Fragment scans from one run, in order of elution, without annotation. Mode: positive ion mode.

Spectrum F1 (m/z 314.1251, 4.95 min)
• 104.998:8
• 106.004:6
• 130.035:6
• 134.091:6
• 138.977:6
• 148.061:7
• 149.035:14
• 183.074:6
• 184.090:31
• 212.087:40
• 213.097:5
• 214.076:6
• 240.089:6
• 268.081:100
• 269.084:23
• 270.084:6
• 285.925:6
• 286.095:6

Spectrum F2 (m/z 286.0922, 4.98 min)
• 80.011:8
• 117.971:6
• 142.064:6
• 154.040:7
• 156.057:8
• 170.085:7
• 180.060:6
• 184.089:58
• 185.098:8
• 185.119:8
• 212.085:66
• 213.089:14
• 237.854:6
• 259.170:6
• 268.081:100
• 269.084:24
• 270.084:13
• 286.095:15

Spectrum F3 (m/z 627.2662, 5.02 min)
• 89.879:7
• 184.051:7
• 184.084:7
• 189.790:7
• 257.317:7
• 268.081:100
• 269.086:26
• 286.093:13
• 313.122:16
• 313.834:7
• 314.124:34
• 315.120:7
• 316.128:7
• 336.110:34
• 337.112:7
• 337.143:7
• 435.072:7
• 521.019:7

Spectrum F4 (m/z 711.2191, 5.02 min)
• 148.131:3
• 252.906:3
• 256.880:3
• 268.075:8
• 294.087:3
• 314.130:7
• 336.107:36
• 337.111:16
• 338.112:4
• 346.088:4
• 398.033:3
• 398.082:32
• 399.083:7
• 399.301:4
• 416.093:100
• 417.097:15
• 418.102:6
• 711.217:6

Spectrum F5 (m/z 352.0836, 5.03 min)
• 78.022:12
• 184.087:14
• 185.093:13
• 212.089:24
• 258.062:22
• 268.080:100
• 269.082:20
• 286.086:27
• 294.086:25
• 298.055:25
• 310.087:12
• 314.065:18
• 316.073:29
• 320.027:11
• 334.086:39
• 335.082:12
• 335.168:12
• 336.106:17

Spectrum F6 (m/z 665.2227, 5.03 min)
• 109.066:6
• 181.782:6
• 227.087:7
• 230.120:6
• 336.105:36
• 337.114:9
• 351.861:6
• 352.084:100
• 353.090:26
• 353.139:7
• 354.090:10
• 355.272:10
• 385.372:6
• 417.107:8
• 446.008:12
• 493.270:6
• 536.041:7
• 616.982:6

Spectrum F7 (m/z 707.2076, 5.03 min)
• 194.896:8
• 255.137:7
• 280.048:7
• 284.819:7
• 294.117:7
• 314.115:7
• 336.109:100
• 337.118:35
• 338.112:7
• 339.114:7
• 370.057:9
• 398.081:24
• 409.288:8
• 410.927:7
• 416.092:67
• 416.186:7
• 581.870:7
• 668.262:7

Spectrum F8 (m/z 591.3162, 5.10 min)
• 96.904:14
• 117.040:15
• 205.064:15
• 233.117:13
• 247.066:12
• 278.175:76
• 297.095:11
• 322.854:11
• 331.082:14
• 333.060:14
• 336.106:100
• 337.109:11
• 338.115:12
• 381.930:11
• 394.345:11
• 400.842:11
• 411.830:14
• 416.864:14

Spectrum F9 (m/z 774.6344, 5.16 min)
• 61.019:15
• 112.994:19
• 124.970:12
• 184.050:100
• 184.077:15
• 240.110:11
• 330.996:12
• 332.273:13
• 337.089:13
• 339.205:12
• 339.271:13
• 340.294:14
• 372.724:17
• 462.904:14
• 547.317:15
• 595.850:13
• 605.570:14
• 667.046:13

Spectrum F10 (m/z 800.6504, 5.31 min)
• 124.970:14
• 134.972:13
• 140.052:11
• 184.051:100
• 185.054:11
• 186.058:12
• 217.027:12
• 218.059:12
• 271.010:12
• 313.151:12
• 363.278:11
• 403.270:12
• 412.092:14
• 432.001:11
• 500.271:11
• 535.034:17
• 638.011:11
• 660.153:12

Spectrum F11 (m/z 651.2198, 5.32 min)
• 85.027:10
• 133.057:8
• 221.123:7
• 252.862:9
• 303.174:8
• 330.200:8
• 335.852:7
• 336.108:17
• 337.095:100
• 337.151:9
• 338.097:35
• 340.224:7
• 362.078:7
• 366.152:8
• 390.042:7
• 551.090:7
• 568.147:7
• 622.039:7

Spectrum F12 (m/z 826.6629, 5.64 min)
• 93.038:9
• 135.154:13
• 184.050:100
• 185.052:26
• 199.163:11
• 203.165:10
• 212.068:12
• 233.113:9
• 253.005:9
• 304.966:12
• 486.148:9
• 505.170:9
• 530.034:11
• 613.585:9
• 674.015:11
• 713.947:10
• 751.330:8
• 824.371:10

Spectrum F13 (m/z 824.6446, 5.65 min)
• 54.051:11
• 86.055:12
• 97.074:14
• 124.965:15
• 133.985:16
• 134.969:13
• 184.050:100
• 186.199:12
• 210.034:15
• 246.963:13
• 278.275:11
• 396.361:14
• 481.024:12
• 511.120:11
• 603.912:12
• 650.341:12
• 651.021:13
• 680.787:13

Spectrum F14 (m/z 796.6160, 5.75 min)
• 104.073:14
• 124.972:14
• 129.071:14
• 134.969:13
• 146.954:14
• 184.049:100
• 185.051:14
• 218.062:14
• 339.273:22
• 346.068:14
• 449.070:14
• 591.154:14
• 606.542:18
• 617.511:15
• 627.520:16
• 657.622:14
• 737.538:18
• 742.539:18

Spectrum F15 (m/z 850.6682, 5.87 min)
• 86.065:7
• 131.937:10
• 184.051:100
• 323.351:9
• 335.208:9
• 359.020:10
• 375.216:9
• 458.769:8
• 465.251:8
• 542.810:8
• 601.102:8
• 645.691:11
• 647.046:10
• 666.578:10
• 669.641:10
• 762.245:9
• 807.996:11
• 830.857:8

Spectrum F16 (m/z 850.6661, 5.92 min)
• 86.067:11
• 104.076:9
• 114.045:9
• 125.001:10
• 125.836:8
• 138.017:8
• 138.080:10
• 175.985:8
• 184.050:100
• 225.936:8
• 339.982:8
• 393.848:8
• 670.624:8
• 792.590:9
• 796.928:9
• 807.991:11
• 848.651:11
• 850.656:10

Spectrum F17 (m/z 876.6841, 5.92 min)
• 83.047:17
• 124.968:13
• 133.059:20
• 134.967:15
• 184.049:100
• 198.045:12
• 218.089:13
• 287.089:13
• 337.089:12
• 345.972:12
• 350.041:13
• 376.723:12
• 400.091:16
• 418.945:15
• 428.669:12
• 472.016:17
• 603.522:17
• 876.689:18

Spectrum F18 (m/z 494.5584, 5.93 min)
• 89.022:18
• 116.956:12
• 121.069:12
• 127.115:10
• 133.055:14
• 168.015:10
• 186.968:12
• 271.328:8
• 315.199:11
• 336.115:9
• 337.095:11
• 350.260:14
• 377.225:10
• 385.186:9
• 422.248:11
• 481.392:12
• 484.533:10
• 494.557:100

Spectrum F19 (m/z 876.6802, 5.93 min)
• 86.056:12
• 107.943:10
• 123.052:10
• 184.050:100
• 185.054:13
• 306.962:10
• 314.155:10
• 385.018:10
• 421.231:10
• 431.105:10
• 432.832:10
• 484.004:11
• 517.379:11
• 599.116:11
• 603.529:10
• 619.311:17
• 874.662:16
• 876.681:25

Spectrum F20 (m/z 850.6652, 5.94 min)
• 96.054:7
• 175.108:7
• 184.050:100
• 185.060:8
• 339.136:7
• 429.209:7
• 477.665:7
• 494.831:8
• 544.893:7
• 577.508:8
• 590.443:7
• 591.537:7
• 647.204:8
• 667.622:7
• 807.987:8
• 808.022:7
• 809.006:11
• 850.667:8

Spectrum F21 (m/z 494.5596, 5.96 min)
• 97.064:18
• 119.973:12
• 175.103:13
• 176.041:11
• 197.805:19
• 204.991:11
• 210.992:16
• 241.196:13
• 242.270:22
• 273.122:14
• 280.988:13
• 281.131:11
• 296.958:13
• 339.136:12
• 362.184:11
• 421.317:11
• 478.173:12
• 494.561:100

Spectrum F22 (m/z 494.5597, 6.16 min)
• 105.062:5
• 121.071:5
• 176.049:3
• 235.850:4
• 242.264:7
• 243.271:4
• 252.904:3
• 265.035:4
• 293.756:3
• 309.160:3
• 310.045:4
• 349.160:4
• 357.684:3
• 379.177:4
• 400.779:4
• 490.427:3
• 492.567:3
• 494.560:100

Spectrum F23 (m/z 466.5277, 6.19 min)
• 134.972:4
• 140.038:5
• 175.121:7
• 176.051:4
• 193.025:4
• 197.129:6
• 234.990:4
• 237.128:4
• 256.215:6
• 271.302:4
• 336.943:5
• 337.874:5
• 351.731:5
• 366.917:5
• 400.361:4
• 432.137:4
• 464.531:4
• 466.528:100

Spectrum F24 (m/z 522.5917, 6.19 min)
• 80.906:11
• 137.063:8
• 150.978:7
• 151.066:8
• 168.012:9
• 176.046:9
• 226.130:9
• 271.302:13
• 300.011:8
• 325.223:7
• 337.933:7
• 348.165:8
• 352.343:7
• 424.231:7
• 438.113:11
• 519.365:8
• 519.560:8
• 522.592:100

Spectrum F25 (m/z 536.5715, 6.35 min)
• 119.971:17
• 134.974:13
• 162.028:18
• 162.915:15
• 202.087:13
• 224.858:16
• 256.241:16
• 284.272:18
• 300.294:14
• 307.105:13
• 354.365:16
• 357.004:13
• 365.130:15
• 392.213:13
• 494.552:14
• 502.537:13
• 534.607:14
• 536.571:100

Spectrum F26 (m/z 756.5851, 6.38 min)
• 183.930:15
• 184.052:100
• 185.065:12
• 242.832:14
• 253.027:13
• 335.325:14
• 337.263:29
• 339.184:14
• 339.278:36
• 340.283:14
• 341.288:13
• 361.919:14
• 392.281:20
• 477.001:13
• 551.544:15
• 579.519:13
• 628.527:12
• 754.552:15

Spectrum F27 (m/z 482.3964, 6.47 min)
• 99.048:13
• 177.081:14
• 177.100:9
• 182.136:15
• 185.018:11
• 215.057:13
• 225.022:13
• 226.019:11
• 228.002:10
• 233.134:12
• 266.990:11
• 283.158:13
• 293.204:13
• 307.052:11
• 337.098:10
• 353.837:10
• 479.527:9
• 480.543:100

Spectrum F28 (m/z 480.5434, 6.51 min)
• 113.102:15
• 175.005:13
• 226.022:11
• 242.267:11
• 257.113:10
• 265.203:10
• 270.310:12
• 285.992:11
• 292.211:14
• 299.042:18
• 314.147:10
• 321.370:9
• 357.064:11
• 436.482:10
• 454.414:11
• 478.129:11
• 478.527:11
• 480.543:100

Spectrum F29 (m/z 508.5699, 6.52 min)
• 165.010:11
• 193.132:12
• 225.201:13
• 244.007:12
• 256.161:14
• 257.281:15
• 262.039:9
• 281.168:16
• 284.283:21
• 301.149:11
• 304.116:12
• 335.211:9
• 336.104:10
• 362.157:10
• 368.388:10
• 397.221:12
• 434.450:14
• 508.576:100

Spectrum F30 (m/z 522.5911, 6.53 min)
• 96.011:3
• 123.087:2
• 133.985:3
• 184.052:2
• 198.838:2
• 254.268:2
• 270.304:6
• 273.181:2
• 280.245:2
• 352.283:3
• 356.974:3
• 464.548:2
• 479.003:2
• 486.981:3
• 506.949:2
• 517.224:2
• 520.570:4
• 522.591:100

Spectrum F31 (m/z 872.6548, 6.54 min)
• 95.053:8
• 99.073:7
• 116.880:7
• 124.994:7
• 146.954:13
• 179.210:6
• 184.051:100
• 185.047:10
• 217.170:7
• 226.938:6
• 337.092:11
• 339.106:6
• 358.079:7
• 390.042:7
• 405.116:6
• 463.999:9
• 813.568:8
• 816.595:6

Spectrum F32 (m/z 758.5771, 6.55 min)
• 86.054:10
• 111.052:11
• 133.059:20
• 149.107:11
• 159.032:10
• 177.086:10
• 184.050:100
• 208.878:10
• 210.066:11
• 337.267:13
• 339.276:43
• 340.154:12
• 364.283:11
• 420.398:12
• 421.326:16
• 480.541:10
• 498.836:12
• 616.579:12

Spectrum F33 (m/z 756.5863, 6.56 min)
• 79.014:14
• 128.928:15
• 147.092:15
• 163.988:14
• 184.051:100
• 221.203:14
• 253.054:17
• 335.318:14
• 337.261:45
• 339.284:33
• 437.896:15
• 574.475:13
• 591.550:14
• 614.545:15
• 617.574:22
• 709.505:20
• 711.365:14
• 741.542:16

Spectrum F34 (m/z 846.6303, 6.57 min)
• 82.906:6
• 119.049:5
• 121.055:8
• 159.105:7
• 171.827:7
• 184.049:100
• 225.055:6
• 284.015:5
• 311.243:7
• 337.088:7
• 369.778:6
• 559.301:5
• 664.564:5
• 669.516:7
• 787.564:7
• 788.564:7
• 791.581:7
• 846.632:10

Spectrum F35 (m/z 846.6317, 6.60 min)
• 70.885:9
• 86.061:8
• 89.033:9
• 124.965:12
• 146.956:13
• 183.101:9
• 184.050:100
• 185.054:9
• 226.932:8
• 298.093:10
• 337.097:15
• 337.125:9
• 479.269:9
• 641.578:10
• 663.577:9
• 785.538:9
• 787.565:18
• 846.635:9

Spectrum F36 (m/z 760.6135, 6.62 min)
• 121.066:6
• 137.070:6
• 168.014:11
• 184.051:100
• 242.265:6
• 337.255:11
• 338.265:9
• 339.266:8
• 340.286:6
• 341.288:7
• 420.321:6
• 458.330:6
• 573.461:10
• 577.514:10
• 582.551:6
• 617.575:7
• 758.563:8
• 760.609:10

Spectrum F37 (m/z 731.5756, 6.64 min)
• 93.036:11
• 97.065:11
• 109.068:12
• 133.987:11
• 184.050:100
• 185.058:13
• 248.230:13
• 268.112:11
• 308.289:12
• 339.278:99
• 340.285:23
• 372.824:11
• 392.277:16
• 427.266:13
• 494.573:13
• 591.560:14
• 592.580:16
• 669.527:13

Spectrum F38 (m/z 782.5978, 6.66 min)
• 97.069:11
• 124.055:14
• 125.039:11
• 141.137:13
• 184.051:100
• 312.708:14
• 337.257:46
• 339.277:13
• 340.281:12
• 361.263:12
• 363.278:14
• 418.180:12
• 457.326:11
• 592.534:17
• 597.483:13
• 601.523:14
• 642.587:14
• 737.545:14

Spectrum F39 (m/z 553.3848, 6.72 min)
• 109.032:11
• 131.043:14
• 199.045:11
• 263.181:19
• 292.150:11
• 296.293:11
• 299.044:10
• 310.875:12
• 313.167:100
• 314.170:18
• 403.401:13
• 422.439:10
• 451.478:11
• 494.532:10
• 508.548:12
• 550.625:87
• 551.622:13
• 553.385:35

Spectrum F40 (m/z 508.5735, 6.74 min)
• 89.022:13
• 103.976:10
• 139.080:10
• 168.017:8
• 177.095:14
• 184.868:10
• 241.090:9
• 256.246:20
• 256.286:14
• 268.284:9
• 284.125:10
• 288.303:10
• 311.984:9
• 452.260:9
• 460.208:9
• 485.880:9
• 506.547:15
• 508.575:100

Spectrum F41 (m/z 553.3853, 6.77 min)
• 75.899:6
• 95.003:6
• 105.916:6
• 181.024:11
• 184.025:6
• 184.862:6
• 189.119:6
• 223.040:7
• 256.244:6
• 260.116:6
• 263.182:23
• 313.167:100
• 314.172:17
• 355.057:11
• 550.622:27
• 550.711:8
• 551.628:13
• 553.386:27

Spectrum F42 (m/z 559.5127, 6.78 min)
• 125.101:12
• 134.970:13
• 151.122:11
• 179.082:10
• 190.001:13
• 225.073:14
• 311.132:10
• 313.130:12
• 314.856:10
• 358.056:13
• 393.186:11
• 418.384:16
• 432.410:15
• 433.324:14
• 459.323:12
• 470.092:10
• 557.109:10
• 559.510:100

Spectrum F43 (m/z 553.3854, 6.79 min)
• 223.044:27
• 225.024:18
• 226.030:9
• 227.003:10
• 281.032:9
• 282.039:9
• 284.995:20
• 299.052:32
• 300.047:9
• 313.168:100
• 314.169:32
• 315.164:17
• 355.058:37
• 356.055:13
• 373.088:10
• 550.623:15
• 551.625:14
• 553.384:49

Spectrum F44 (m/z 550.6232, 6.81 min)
• 113.100:5
• 149.018:4
• 225.025:12
• 263.183:20
• 284.246:5
• 295.271:5
• 296.246:5
• 299.045:10
• 313.169:100
• 313.226:6
• 314.170:6
• 355.060:14
• 359.012:6
• 371.082:5
• 419.226:5
• 511.112:5
• 534.506:5
• 550.621:40

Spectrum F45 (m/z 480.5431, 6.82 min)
• 90.940:5
• 110.073:7
• 123.010:6
• 135.053:6
• 211.148:5
• 211.972:6
• 228.245:5
• 228.266:6
• 233.061:6
• 256.285:5
• 268.281:6
• 273.974:5
• 282.219:5
• 337.091:5
• 456.736:5
• 478.530:5
• 478.991:6
• 480.544:100

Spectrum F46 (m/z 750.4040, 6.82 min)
• 122.073:15
• 134.975:11
• 184.051:100
• 185.053:17
• 216.104:12
• 217.084:13
• 313.167:18
• 393.283:12
• 443.246:11
• 553.383:14
• 555.378:11
• 605.545:13
• 606.550:15
• 709.378:66
• 710.380:67
• 711.381:47
• 712.389:31
• 748.602:14

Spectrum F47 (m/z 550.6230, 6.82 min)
• 107.013:3
• 117.037:4
• 176.046:3
• 184.869:6
• 202.870:4
• 263.183:16
• 284.917:5
• 286.762:4
• 298.340:4
• 305.112:4
• 311.149:5
• 311.275:3
• 312.153:7
• 313.168:100
• 314.171:16
• 371.087:5
• 548.382:3
• 550.622:36

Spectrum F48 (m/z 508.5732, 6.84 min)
• 57.001:6
• 105.037:6
• 165.043:7
• 176.046:6
• 178.115:6
• 233.004:6
• 256.245:11
• 256.285:6
• 257.253:6
• 279.041:5
• 284.253:7
• 284.307:7
• 371.271:5
• 381.161:6
• 381.318:6
• 456.833:7
• 505.138:5
• 508.577:100

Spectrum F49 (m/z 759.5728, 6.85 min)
• 123.087:10
• 162.023:10
• 182.066:13
• 184.049:100
• 219.156:10
• 299.281:10
• 304.168:10
• 323.104:10
• 337.261:28
• 339.281:17
• 342.304:13
• 553.383:16
• 554.386:10
• 592.578:11
• 644.526:10
• 756.547:15
• 757.530:14
• 759.581:21

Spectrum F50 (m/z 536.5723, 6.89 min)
• 153.057:4
• 191.129:3
• 201.914:3
• 215.090:3
• 270.297:5
• 275.107:3
• 279.234:3
• 281.280:6
• 282.264:34
• 283.266:9
• 284.279:10
• 285.290:6
• 299.048:4
• 299.297:7
• 457.353:3
• 509.540:3
• 534.561:5
• 536.571:100

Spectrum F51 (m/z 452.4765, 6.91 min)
• 95.049:14
• 117.040:12
• 124.054:12
• 134.967:13
• 144.050:15
• 162.028:11
• 167.086:11
• 200.181:11
• 226.827:11
• 228.211:12
• 229.218:10
• 237.094:10
• 256.250:10
• 284.275:12
• 311.121:10
• 383.241:12
• 437.418:10
• 452.475:100

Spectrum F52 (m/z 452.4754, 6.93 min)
• 92.923:9
• 124.091:12
• 202.803:8
• 214.233:12
• 216.905:9
• 242.266:8
• 254.269:9
• 256.248:13
• 257.241:11
• 283.242:10
• 284.287:11
• 286.292:8
• 312.329:8
• 323.044:9
• 340.889:9
• 364.788:9
• 450.247:10
• 452.479:100

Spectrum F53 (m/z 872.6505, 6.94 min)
• 86.059:9
• 160.146:9
• 174.107:9
• 184.052:100
• 185.056:15
• 186.233:9
• 206.140:9
• 210.072:8
• 229.121:8
• 303.109:9
• 337.094:12
• 559.520:9
• 713.641:8
• 714.857:9
• 814.580:9
• 815.601:10
• 815.647:11
• 872.652:23

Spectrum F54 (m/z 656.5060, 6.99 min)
• 130.128:12
• 133.036:11
• 151.120:13
• 177.100:12
• 179.053:12
• 187.072:13
• 191.071:13
• 197.056:20
• 215.113:14
• 225.056:100
• 226.057:15
• 243.070:13
• 267.073:11
• 273.073:12
• 307.074:12
• 310.897:15
• 310.985:11
• 494.561:16

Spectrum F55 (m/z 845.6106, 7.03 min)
• 101.029:16
• 132.958:12
• 177.085:13
• 182.086:14
• 184.050:100
• 217.969:15
• 297.081:16
• 337.089:17
• 337.102:13
• 348.141:18
• 432.200:14
• 642.096:14
• 663.547:16
• 787.554:32
• 788.560:15
• 842.670:16
• 843.640:14
• 845.614:59

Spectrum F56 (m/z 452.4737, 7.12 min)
• 84.049:6
• 88.037:16
• 102.058:5
• 152.013:5
• 184.868:5
• 195.118:6
• 200.180:16
• 201.191:5
• 214.119:5
• 228.215:13
• 229.220:5
• 256.246:13
• 268.056:5
• 284.276:10
• 312.311:5
• 336.282:5
• 407.303:5
• 452.473:100

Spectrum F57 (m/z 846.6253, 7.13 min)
• 123.087:10
• 176.019:11
• 184.051:100
• 217.068:10
• 225.019:10
• 235.078:10
• 246.979:10
• 258.131:11
• 297.073:10
• 338.107:10
• 427.233:11
• 494.560:13
• 553.439:12
• 643.535:12
• 781.563:10
• 790.572:12
• 835.690:11
• 846.615:30

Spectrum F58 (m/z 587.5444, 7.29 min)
• 89.033:7
• 126.041:9
• 158.942:7
• 174.026:8
• 174.995:7
• 177.045:9
• 204.968:6
• 242.912:7
• 258.259:8
• 269.334:7
• 295.904:6
• 317.309:7
• 383.829:8
• 530.538:7
• 577.898:7
• 585.442:7
• 585.474:7
• 587.544:100

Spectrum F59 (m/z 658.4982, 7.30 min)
• 161.032:22
• 179.040:12
• 207.042:17
• 208.045:16
• 225.057:100
• 226.054:16
• 243.067:12
• 247.038:8
• 338.196:9
• 355.201:18
• 468.331:9
• 489.315:18
• 495.248:9
• 495.485:8
• 601.438:10
• 656.515:9
• 656.631:11
• 658.499:21

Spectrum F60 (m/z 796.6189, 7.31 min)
• 86.056:11
• 99.020:11
• 115.041:11
• 146.957:20
• 154.058:11
• 184.052:100
• 185.051:11
• 339.283:22
• 341.296:22
• 493.568:11
• 663.453:13
• 669.550:11
• 735.512:13
• 737.551:27
• 738.545:44
• 793.577:11
• 794.604:13
• 796.621:17

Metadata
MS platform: maXis
Method: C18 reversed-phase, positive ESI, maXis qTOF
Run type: pooled QC
Project: Cross Sectional CF Sputum Samples
Accession: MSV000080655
